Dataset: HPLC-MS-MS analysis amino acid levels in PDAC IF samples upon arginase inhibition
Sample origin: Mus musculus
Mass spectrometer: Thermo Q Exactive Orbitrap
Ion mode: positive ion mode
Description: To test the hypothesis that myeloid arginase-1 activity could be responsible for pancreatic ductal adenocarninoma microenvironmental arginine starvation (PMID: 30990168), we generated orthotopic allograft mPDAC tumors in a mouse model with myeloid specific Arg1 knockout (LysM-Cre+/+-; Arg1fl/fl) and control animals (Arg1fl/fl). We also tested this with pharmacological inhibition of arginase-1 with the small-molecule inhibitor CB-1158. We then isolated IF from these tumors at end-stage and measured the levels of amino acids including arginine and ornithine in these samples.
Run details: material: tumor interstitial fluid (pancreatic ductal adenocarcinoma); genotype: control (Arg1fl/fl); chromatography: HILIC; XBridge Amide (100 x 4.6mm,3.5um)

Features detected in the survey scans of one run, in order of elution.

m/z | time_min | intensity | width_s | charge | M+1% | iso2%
223.0327 | 6.59 | 4.6e4 | 7 | - | - | -
188.8256 | 6.59 | 4.6e4 | 20 | - | - | -
201.0311 | 6.59 | 4.5e4 | 13 | - | - | -
393.1516 | 6.59 | 4.4e4 | 6 | - | - | -
138.1277 | 6.59 | 3.1e4 | 10 | - | - | -
228.2068 | 6.59 | 3.1e4 | 20 | - | - | -
101.0709 | 6.61 | 5.0e5 | 29 | - | - | -
227.2116 | 6.61 | 1.5e5 | 9 | - | - | -
452.3588 | 6.61 | 8.7e4 | 7 | - | - | -
286.2484 | 6.61 | 8.1e4 | 29 | - | - | -
186.8283 | 6.61 | 5.9e4 | 23 | - | - | -
177.0183 | 6.61 | 4.9e4 | 13 | - | - | -
421.3528 | 6.61 | 3.7e4 | 7 | - | - | -
158.1651 | 6.64 | 5.2e5 | 24 | - | - | -
304.2114 | 6.64 | 3.0e5 | 7 | - | - | -
320.1811 | 6.64 | 2.1e5 | 17 | 1 | 15 | -
341.1561 | 6.64 | 9.6e4 | 12 | - | - | -
265.9737 | 6.64 | 9.1e4 | 17 | - | - | -
139.1229 | 6.64 | 7.2e4 | 31 | - | - | -
153.1022 | 6.64 | 6.7e4 | 10 | - | - | -
232.9402 | 6.64 | 6.5e4 | 17 | - | - | -
206.9455 | 6.64 | 4.8e4 | 16 | - | - | -
91.0582 | 6.64 | 3.5e4 | 44 | - | - | -
206.1388 | 6.64 | 3.4e4 | 7 | - | - | -
286.1029 | 6.64 | 3.3e4 | 6 | - | - | -
156.1129 | 6.64 | 3.1e4 | 13 | - | - | -
160.1331 | 6.66 | 5.1e5 | 9 | - | - | -
253.2272 | 6.66 | 3.0e5 | 7 | 1 | 14 | -
241.0110 | 6.66 | 1.3e5 | 12 | - | - | -
249.9999 | 6.66 | 8.8e4 | 10 | - | - | -
302.1705 | 6.66 | 6.9e4 | 13 | - | - | -
138.0913 | 6.66 | 6.1e4 | 13 | - | - | -
239.1058 | 6.66 | 5.1e4 | 13 | - | - | -
114.1277 | 6.66 | 4.3e4 | 9 | - | - | -
146.1708 | 6.66 | 3.7e4 | 9 | - | - | -
146.1603 | 6.66 | 3.5e4 | 9 | - | - | -
225.0331 | 6.66 | 3.3e4 | 10 | - | - | -
172.8516 | 6.66 | 3.3e4 | 12 | - | - | -
88.1120 | 6.66 | 3.2e4 | 17 | - | - | -
286.2122 | 6.69 | 2.9e5 | 9 | 1 | 16 | -
230.1748 | 6.69 | 2.4e5 | 7 | - | - | -
269.2221 | 6.69 | 2.2e5 | 14 | 1 | 17 | -
169.1335 | 6.69 | 2.1e5 | 12 | - | - | -
309.2533 | 6.69 | 7.0e4 | 17 | - | - | -
220.1327 | 6.69 | 6.8e4 | 7 | - | - | -
157.1334 | 6.69 | 6.4e4 | 16 | - | - | -
244.0706 | 6.69 | 6.0e4 | 9 | - | - | -
234.9613 | 6.69 | 5.6e4 | 10 | - | - | -
176.9349 | 6.69 | 5.1e4 | 16 | - | - | -
238.1911 | 6.69 | 4.7e4 | 6 | - | - | -
306.9499 | 6.69 | 3.8e4 | 6 | - | - | -
265.1181 | 6.69 | 3.6e4 | 7 | - | - | -
180.1380 | 6.69 | 3.4e4 | 6 | - | - | -
288.2531 | 6.69 | 3.3e4 | 7 | - | - | -
206.1148 | 6.71 | 2.6e5 | 9 | - | - | -
226.1911 | 6.71 | 1.0e5 | 7 | - | - | -
252.9718 | 6.71 | 7.7e4 | 13 | - | - | -
222.1157 | 6.71 | 7.4e4 | 7 | - | - | -
256.9734 | 6.71 | 5.9e4 | 11 | - | - | -
268.9460 | 6.71 | 5.6e4 | 20 | - | - | -
181.0197 | 6.71 | 5.5e4 | 21 | - | - | -
190.9715 | 6.71 | 5.1e4 | 16 | - | - | -
126.1277 | 6.71 | 5.0e4 | 7 | - | - | -
454.3423 | 6.71 | 4.7e4 | 7 | - | - | -
235.9752 | 6.71 | 3.9e4 | 19 | - | - | -
228.0967 | 6.71 | 3.8e4 | 7 | - | - | -
326.9043 | 6.71 | 3.7e4 | 9 | - | - | -
164.1282 | 6.71 | 3.7e4 | 16 | - | - | -
189.0884 | 6.71 | 3.5e4 | 6 | - | - | -
204.0156 | 6.71 | 3.2e4 | 13 | - | - | -
199.9990 | 6.73 | 1.5e5 | 17 | - | - | -
158.0123 | 6.73 | 1.3e5 | 20 | - | - | -
232.0489 | 6.73 | 9.7e4 | 9 | - | - | -
191.0225 | 6.73 | 9.6e4 | 10 | - | - | -
102.0913 | 6.73 | 6.0e4 | 40 | - | - | -
251.0437 | 6.73 | 4.0e4 | 6 | - | - | -
175.0450 | 6.73 | 3.8e4 | 6 | - | - | -
286.9562 | 6.73 | 3.6e4 | 17 | - | - | -
237.9787 | 6.76 | 7.9e5 | 14 | 1 | 6 | 8
199.0389 | 6.76 | 6.1e5 | 20 | - | - | -
197.1032 | 6.76 | 3.3e5 | 11 | - | - | -
316.1609 | 6.76 | 1.5e5 | 9 | - | - | -
260.0440 | 6.76 | 1.3e5 | 18 | - | - | -
395.0860 | 6.76 | 1.1e5 | 7 | - | - | -
94.9296 | 6.76 | 1.0e5 | 29 | - | - | -
264.0534 | 6.76 | 9.8e4 | 10 | - | - | -
319.1645 | 6.76 | 9.5e4 | 9 | - | - | -
412.1126 | 6.76 | 8.1e4 | 6 | - | - | -
160.9010 | 6.76 | 6.3e4 | 9 | - | - | -
280.1538 | 6.76 | 5.8e4 | 11 | - | - | -
160.1808 | 6.76 | 5.2e4 | 24 | - | - | -
359.2283 | 6.76 | 5.2e4 | 16 | - | - | -
245.1148 | 6.76 | 4.7e4 | 17 | - | - | -
296.0636 | 6.76 | 4.5e4 | 6 | - | - | -
197.1283 | 6.76 | 4.2e4 | 20 | - | - | -
341.2426 | 6.76 | 4.0e4 | 6 | - | - | -
226.0476 | 6.76 | 3.4e4 | 7 | - | - | -
129.1386 | 6.78 | 8.0e5 | 26 | 1 | 7 | -
218.9430 | 6.78 | 6.0e5 | 11 | - | - | -
202.9691 | 6.78 | 4.6e5 | 11 | - | - | -
